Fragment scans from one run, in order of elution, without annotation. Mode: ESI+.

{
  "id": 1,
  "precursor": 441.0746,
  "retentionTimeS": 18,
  "data": [[80.9483, 610], [82.9450, 231], [104.9922, 23], [116.9931, 87], [135.0014, 187], [154.9690, 61], [162.0492, 25], [164.9304, 21], [177.0239, 22], [199.9892, 21], [200.9743, 60], [202.0685, 23], [203.0174, 32], [203.0517, 1000], [204.0555, 71], [225.0334, 153], [258.9347, 20], [261.0101, 215], [263.0072, 73], [263.1016, 21]]
}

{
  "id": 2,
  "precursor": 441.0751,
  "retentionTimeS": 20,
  "data": [[80.9482, 498], [82.9451, 204], [116.9917, 72], [135.0035, 186], [154.9689, 202], [158.9595, 21], [174.0129, 32], [177.0225, 38], [199.9904, 33], [200.0371, 24], [200.9752, 57], [203.0523, 1000], [204.0581, 49], [205.0679, 22], [219.0831, 21], [225.0347, 133], [233.0879, 45], [258.9807, 29], [261.0115, 202], [261.0915, 21], [262.1258, 25], [263.0121, 59], [263.0571, 20], [263.0992, 78], [266.0799, 39]]
}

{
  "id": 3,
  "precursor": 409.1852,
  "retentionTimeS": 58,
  "data": [[144.0794, 71], [146.0592, 215], [159.0899, 70], [163.0394, 23], [170.0564, 24], [188.0703, 1000], [189.0732, 117], [190.0738, 22], [203.0558, 26], [205.0976, 202], [206.0993, 51], [213.1219, 35], [227.0830, 31]]
}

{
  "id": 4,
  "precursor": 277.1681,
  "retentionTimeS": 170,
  "data": [[91.0554, 66], [119.0507, 74], [137.0608, 208], [145.0636, 61], [146.0655, 40], [147.0437, 1000], [148.0471, 57], [162.0683, 86], [177.0563, 49], [177.0916, 57], [218.1198, 42], [221.0848, 110]]
}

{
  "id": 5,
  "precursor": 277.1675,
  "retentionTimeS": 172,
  "data": [[91.0558, 88], [108.0467, 56], [117.0705, 49], [119.0482, 131], [124.0881, 155], [137.0608, 108], [145.0257, 48], [145.0654, 59], [147.0439, 1000], [156.0128, 86], [177.0545, 74], [177.0922, 65], [186.0349, 51], [204.0437, 75], [213.1174, 47], [218.1189, 87], [221.0827, 122]]
}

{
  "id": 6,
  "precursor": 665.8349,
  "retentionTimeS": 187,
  "data": [[213.1236, 231], [214.1249, 28], [242.1151, 24], [540.0087, 38], [622.0283, 1000], [623.0338, 136]]
}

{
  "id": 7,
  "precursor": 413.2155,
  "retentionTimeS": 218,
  "data": [[120.0781, 61], [131.0490, 128], [169.0196, 192], [187.0276, 266], [198.0913, 78], [205.0398, 441], [234.1110, 75], [279.1388, 61], [299.0789, 109], [357.1811, 72], [411.2009, 52], [413.2141, 1000]]
}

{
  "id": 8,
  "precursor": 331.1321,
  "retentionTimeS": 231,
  "data": [[85.0104, 37], [100.0769, 48], [105.0338, 113], [113.0433, 42], [117.0341, 267], [130.0484, 44], [131.0585, 37], [134.0383, 54], [137.0590, 53], [145.0285, 750], [146.0291, 86], [149.0595, 210], [150.0618, 40], [153.1294, 36], [160.0408, 45], [177.0544, 1000], [178.0573, 71], [185.0587, 47]]
}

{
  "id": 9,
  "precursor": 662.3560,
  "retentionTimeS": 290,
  "data": [[91.0539, 68], [125.0491, 123], [133.1037, 69], [145.0314, 48], [145.0997, 78], [228.1050, 55], [256.0945, 128], [274.1074, 228], [292.1188, 117], [299.1973, 47], [388.1371, 61], [406.1595, 85], [540.0186, 54], [572.2924, 74], [590.3078, 77], [608.3229, 94], [609.3263, 61], [622.0306, 1000], [626.3349, 69]]
}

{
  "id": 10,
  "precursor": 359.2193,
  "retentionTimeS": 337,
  "data": [[357.2054, 46], [359.2202, 1000]]
}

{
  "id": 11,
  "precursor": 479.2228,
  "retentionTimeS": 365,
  "data": [[98.9794, 48], [127.0386, 47], [158.9966, 139], [177.0104, 82], [182.0316, 102], [191.0378, 115], [200.0451, 56], [206.1036, 68], [219.0184, 61], [237.0295, 51], [263.0578, 147], [271.2090, 49], [272.0654, 102], [279.0367, 75], [335.1822, 153], [335.6817, 89], [398.1948, 667], [398.6986, 235], [399.1971, 117], [441.0947, 49], [479.2224, 1000]]
}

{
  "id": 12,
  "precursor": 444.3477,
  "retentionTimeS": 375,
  "data": [[93.0690, 55], [96.0807, 53], [124.1114, 1000], [125.1150, 95], [133.0623, 98], [223.1557, 131], [444.3457, 545]]
}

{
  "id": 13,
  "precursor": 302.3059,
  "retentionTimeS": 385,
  "data": [[70.0664, 20], [88.0763, 53], [106.0850, 50], [137.0620, 134], [258.2798, 30], [284.2962, 138], [302.3070, 1000]]
}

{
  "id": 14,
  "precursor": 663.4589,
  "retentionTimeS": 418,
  "data": [[343.2234, 323], [344.2292, 62], [540.0013, 56], [558.0043, 42], [622.0299, 1000], [623.0313, 116]]
}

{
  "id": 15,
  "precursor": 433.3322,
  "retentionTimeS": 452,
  "data": [[125.0962, 74], [135.1160, 25], [145.1000, 51], [147.1148, 112], [157.0988, 28], [159.1181, 30], [171.1158, 40], [173.1310, 84], [175.1498, 22], [185.1336, 23], [186.1407, 22], [253.1958, 453], [254.1986, 114], [271.2052, 1000], [272.2091, 256], [283.2455, 35], [289.2151, 90], [290.2205, 25], [433.3299, 51]]
}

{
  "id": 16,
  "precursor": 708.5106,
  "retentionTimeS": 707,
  "data": [[439.2014, 76], [495.2669, 573], [496.2678, 203], [497.2663, 30], [551.3293, 1000], [552.3337, 282], [553.3297, 58], [607.3923, 830], [608.3934, 379], [609.3972, 100], [663.4509, 714], [664.4555, 304], [665.4620, 94]]
}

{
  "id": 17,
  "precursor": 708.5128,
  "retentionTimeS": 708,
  "data": [[439.2084, 140], [440.2096, 77], [495.2081, 75], [495.2639, 701], [496.2708, 246], [497.2745, 87], [551.3301, 1000], [552.3317, 338], [553.3322, 66], [607.3203, 60], [607.3893, 888], [608.3920, 547], [609.3958, 54], [663.3856, 91], [663.4531, 876], [664.4519, 320], [665.4666, 91]]
}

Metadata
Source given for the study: food metagenome
Mass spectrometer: maXis
Study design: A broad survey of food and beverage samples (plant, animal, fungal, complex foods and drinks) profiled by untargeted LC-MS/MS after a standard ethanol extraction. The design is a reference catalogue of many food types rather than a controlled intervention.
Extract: ethanol-water (19:1)
Material: Tomato_chili_sauce_catsup_type
Setting: solid material, frozen
Food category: food_source_plant
Method: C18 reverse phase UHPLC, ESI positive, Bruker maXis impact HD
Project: GFOP - Food - Beverage - Data set 1
Accession: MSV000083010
